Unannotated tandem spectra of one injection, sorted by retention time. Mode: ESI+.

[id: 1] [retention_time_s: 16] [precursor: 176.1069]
{68.0556, 3}|{70.0702, 100}|{71.0724, 5}|
{98.0626, 4}|{113.0754, 50}|{114.0593, 6}|
{116.0754, 6}|{130.1020, 6}|{159.0803, 10}
END

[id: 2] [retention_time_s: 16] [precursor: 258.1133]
{84.0856, 12}|{86.1005, 18}|{87.1043, 3}|
{98.9888, 16}|{104.1112, 58}|{125.0037, 100}|
{143.0172, 4}|{166.0666, 6}|{181.9845, 3}|
{184.0768, 59}|{185.0787, 4}|{195.1160, 4}|
{213.1256, 4}|{258.1115, 9}
END

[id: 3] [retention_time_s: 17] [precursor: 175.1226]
{70.0701, 100}|{71.0545, 4}|{71.0734, 6}|
{84.9650, 4}|{98.0630, 6}|{98.9830, 6}|
{112.0908, 6}|{113.0746, 16}|{116.0758, 12}|
{128.0221, 4}|{130.1011, 21}|{159.0789, 9}|
{163.0000, 5}|{175.1248, 5}
END

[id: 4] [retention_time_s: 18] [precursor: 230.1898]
{84.9641, 8}|{100.0799, 100}|{114.0954, 14}|
{140.0051, 7}|{158.0175, 6}|{162.9975, 10}|
{166.0062, 9}|{171.1548, 6}|{182.0028, 6}|
{184.0155, 23}|{186.0153, 6}|{196.0649, 6}|
{205.0232, 6}|{230.1877, 10}
END

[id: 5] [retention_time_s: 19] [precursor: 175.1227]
{70.0702, 100}|{71.0545, 6}|{84.9644, 29}|
{105.0098, 8}|{110.9802, 8}|{113.0742, 13}|
{116.0758, 8}|{128.9910, 8}|{130.1015, 20}|
{131.0228, 10}|{146.9985, 8}|{149.0337, 6}|
{158.0944, 6}|{175.1219, 8}
END

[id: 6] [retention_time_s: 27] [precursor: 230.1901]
{86.9962, 12}|{98.9965, 15}|{100.0800, 100}|
{105.0073, 14}|{114.0947, 16}|{117.0069, 28}|
{131.0241, 15}|{149.0337, 16}|{159.0173, 20}|
{177.0281, 26}|{187.0128, 33}|{196.0635, 13}|
{205.0224, 57}|{230.1914, 13}
END

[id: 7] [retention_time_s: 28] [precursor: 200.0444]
{110.0756, 13}|{110.9787, 42}|{113.0127, 21}|
{128.9896, 52}|{131.0231, 81}|{147.0009, 54}|
{149.0341, 100}|{154.0396, 27}|{156.9829, 23}|
{165.0096, 25}|{172.0509, 17}|{174.9953, 36}|
{177.0291, 14}|{193.0046, 42}
END

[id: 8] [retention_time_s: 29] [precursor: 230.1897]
{98.9968, 10}|{100.0805, 100}|{105.0078, 16}|
{114.0949, 10}|{117.0073, 14}|{131.0241, 14}|
{149.0331, 9}|{159.0187, 15}|{177.0296, 11}|
{187.0110, 14}|{189.0099, 9}|{205.0226, 23}|
{206.0240, 9}|{230.1898, 12}
END

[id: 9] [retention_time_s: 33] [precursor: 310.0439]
{84.0838, 11}|{98.9797, 8}|{132.1060, 8}|
{136.0794, 13}|{190.9910, 8}|{219.9955, 63}|
{220.9971, 7}|{222.0299, 8}|{238.0060, 100}|
{239.0077, 21}|{250.0240, 11}|{256.0167, 59}|
{260.9801, 7}|{264.0349, 8}
END

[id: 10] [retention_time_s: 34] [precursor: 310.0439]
{136.0785, 12}|{162.0594, 8}|{190.9950, 6}|
{196.0504, 6}|{210.0085, 6}|{219.9948, 33}|
{221.0014, 8}|{238.0060, 100}|{239.0089, 10}|
{247.9872, 6}|{250.0242, 7}|{254.0570, 6}|
{256.0163, 51}|{257.0191, 6}
END

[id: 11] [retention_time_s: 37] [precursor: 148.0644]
{68.9864, 5}|{84.0491, 100}|{84.0853, 97}|
{85.0328, 7}|{85.0905, 5}|{86.9992, 14}|
{100.1164, 12}|{105.0080, 15}|{123.0162, 4}|
{133.0587, 5}
END

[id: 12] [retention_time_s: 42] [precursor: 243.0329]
{86.1013, 8}|{116.0537, 9}|{134.0638, 30}|
{162.0590, 100}|{163.0632, 16}|{172.0118, 8}|
{188.0386, 10}|{190.0208, 16}|{207.0233, 8}|
{208.0328, 34}|{218.0169, 9}|{226.0418, 20}|
{236.0277, 11}|{238.0049, 11}
END

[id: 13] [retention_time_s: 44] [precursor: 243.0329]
{84.0852, 6}|{116.0536, 10}|{134.0645, 18}|
{144.0503, 6}|{162.0593, 100}|{163.0621, 10}|
{172.0097, 8}|{185.0480, 7}|{190.0200, 13}|
{208.0328, 36}|{219.9969, 6}|{226.0413, 17}|
{236.0253, 9}|{238.0051, 8}
END

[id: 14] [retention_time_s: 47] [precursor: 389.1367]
{103.0588, 4}|{120.0848, 100}|{121.0881, 10}|
{131.0524, 4}|{149.0643, 6}|{162.0588, 11}|
{166.0903, 62}|{167.0936, 6}
END

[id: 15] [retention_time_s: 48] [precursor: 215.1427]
{70.0704, 57}|{72.0852, 36}|{84.0853, 12}|
{84.9648, 25}|{93.0489, 6}|{102.9749, 11}|
{116.0745, 100}|{125.0763, 7}|{133.0590, 9}|
{162.0590, 7}|{171.0040, 6}|{194.9516, 6}|
{208.0301, 6}
END

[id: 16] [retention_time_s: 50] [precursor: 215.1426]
{70.0702, 35}|{72.0851, 50}|{84.0860, 9}|
{84.9647, 23}|{98.9780, 5}|{116.0749, 100}|
{117.0775, 4}|{125.0735, 5}|{174.9892, 8}|
{184.9761, 4}
END

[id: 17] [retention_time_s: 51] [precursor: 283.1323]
{74.0642, 7}|{84.0851, 10}|{120.0849, 100}|
{121.0892, 15}|{130.0678, 8}|{136.0804, 26}|
{144.0862, 11}|{146.0635, 12}|{162.0585, 9}|
{165.0586, 20}|{177.0569, 7}|{188.0751, 9}|
{235.1829, 9}|{263.9098, 9}
END

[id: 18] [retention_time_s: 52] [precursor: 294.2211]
{72.0851, 8}|{84.0850, 7}|{107.0535, 28}|
{120.0853, 17}|{129.1060, 7}|{130.0899, 9}|
{136.0796, 6}|{149.0630, 6}|{162.0579, 9}|
{196.0467, 7}|{206.1215, 100}|{207.1225, 14}|
{240.0541, 5}|{277.1906, 8}
END

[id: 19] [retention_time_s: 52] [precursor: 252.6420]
{84.0506, 9}|{84.0850, 28}|{120.0853, 10}|
{130.0917, 19}|{136.0785, 13}|{137.0508, 20}|
{162.0590, 11}|{165.0574, 11}|{175.1230, 9}|
{178.0566, 18}|{194.0529, 11}|{195.1151, 9}|
{216.9443, 23}|{234.9555, 100}
END

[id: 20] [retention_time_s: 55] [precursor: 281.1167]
{70.0693, 8}|{84.0877, 7}|{103.0589, 13}|
{110.0737, 5}|{120.0848, 100}|{130.0939, 6}|
{136.0786, 8}|{151.1259, 16}|{165.0576, 10}|
{188.0745, 5}|{203.9399, 9}|{219.1871, 7}|
{235.1847, 38}|{236.1854, 10}
END

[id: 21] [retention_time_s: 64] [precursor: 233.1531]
{74.0648, 100}|{84.0859, 20}|{84.9656, 13}|
{86.1011, 84}|{120.0833, 15}|{132.1065, 23}|
{146.0635, 17}|{162.0565, 11}|{176.9402, 14}|
{186.9392, 19}|{198.9347, 18}|{212.9220, 14}|
{216.9452, 51}|{221.0659, 14}
END

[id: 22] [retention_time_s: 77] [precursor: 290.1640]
{86.1007, 10}|{107.0522, 7}|{111.0463, 9}|
{129.1075, 9}|{130.0925, 6}|{132.0870, 8}|
{159.0996, 8}|{184.9741, 8}|{185.9933, 10}|
{203.9996, 62}|{216.9418, 7}|{222.0105, 100}|
{240.0230, 43}|{241.0264, 8}
END

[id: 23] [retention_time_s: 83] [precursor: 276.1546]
{116.0734, 4}|{120.0868, 3}|{132.1040, 6}|
{136.0805, 7}|{169.9368, 4}|{170.9701, 3}|
{198.9331, 9}|{213.9289, 6}|{216.9428, 12}|
{234.9543, 100}|{235.9550, 9}|{236.9545, 9}|
{248.9465, 4}|{252.9662, 27}
END

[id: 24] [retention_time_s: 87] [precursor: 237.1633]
{72.0862, 10}|{107.0533, 65}|{144.0861, 7}|
{169.9353, 9}|{183.9163, 8}|{185.9301, 8}|
{186.9372, 7}|{198.9323, 15}|{201.9248, 9}|
{203.9407, 9}|{213.9266, 6}|{216.9442, 25}|
{220.1362, 9}|{234.9543, 100}
END

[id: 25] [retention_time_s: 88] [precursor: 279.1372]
{70.0695, 10}|{91.0592, 11}|{116.0745, 27}|
{119.0530, 24}|{136.0794, 100}|{137.0818, 8}|
{169.9390, 8}|{213.9244, 7}|{230.9311, 7}|
{234.9559, 16}|{235.9540, 23}|{236.9538, 26}|
{253.9683, 10}|{254.9652, 7}
END

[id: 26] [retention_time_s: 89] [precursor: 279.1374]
{70.0719, 11}|{84.0848, 10}|{86.1000, 8}|
{91.0583, 22}|{116.0743, 24}|{119.0546, 18}|
{123.0826, 8}|{136.0791, 100}|{203.9427, 9}|
{212.9246, 9}|{235.9559, 20}|{236.9530, 14}|
{253.9683, 11}|{263.9120, 8}
END

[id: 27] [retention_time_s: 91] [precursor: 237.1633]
{72.0866, 5}|{107.0532, 60}|{108.0566, 7}|
{144.0853, 4}|{168.9298, 9}|{169.9382, 13}|
{183.9141, 8}|{186.9389, 8}|{198.9369, 11}|
{203.9432, 7}|{213.9265, 7}|{216.9436, 13}|
{220.1352, 20}|{234.9548, 100}
END

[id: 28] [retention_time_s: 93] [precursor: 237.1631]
{72.0854, 5}|{84.0843, 5}|{107.0538, 70}|
{121.0691, 5}|{149.0634, 5}|{169.9361, 7}|
{183.9188, 5}|{186.9401, 6}|{198.9322, 7}|
{201.9274, 7}|{203.9410, 10}|{216.9465, 18}|
{220.1348, 16}|{234.9548, 100}
END

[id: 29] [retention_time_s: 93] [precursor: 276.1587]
{86.1017, 4}|{119.0530, 5}|{132.1055, 4}|
{136.0805, 16}|{198.9334, 10}|{216.9448, 17}|
{234.9549, 100}|{235.9543, 8}|{236.9508, 10}|
{252.9654, 30}
END

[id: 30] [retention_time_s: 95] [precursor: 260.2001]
{128.1106, 7}|{194.9157, 8}|{198.9346, 16}|
{212.9228, 8}|{216.9399, 8}|{230.9350, 11}|
{234.9543, 100}|{235.9556, 10}|{236.9543, 13}|
{244.9390, 7}|{248.9442, 16}|{252.9664, 26}|
{253.9669, 7}|{254.9567, 7}
END

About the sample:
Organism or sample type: Mus musculus
Mass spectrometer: impact
Preparation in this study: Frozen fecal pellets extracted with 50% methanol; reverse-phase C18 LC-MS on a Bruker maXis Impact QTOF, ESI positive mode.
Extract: 50% methanol
Material: feces
Treatment: Trypanosoma cruzi infection (CL+Luc)
Latitude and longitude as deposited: 32.84 N, 117.26 W
Method: LC-MS C18 positive ESI, maXis Impact
Time: day 21 post-infection
Infection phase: post
Health: Chagas disease (infected)
Tags: Chagas, fecal, Trypanosoma cruzi
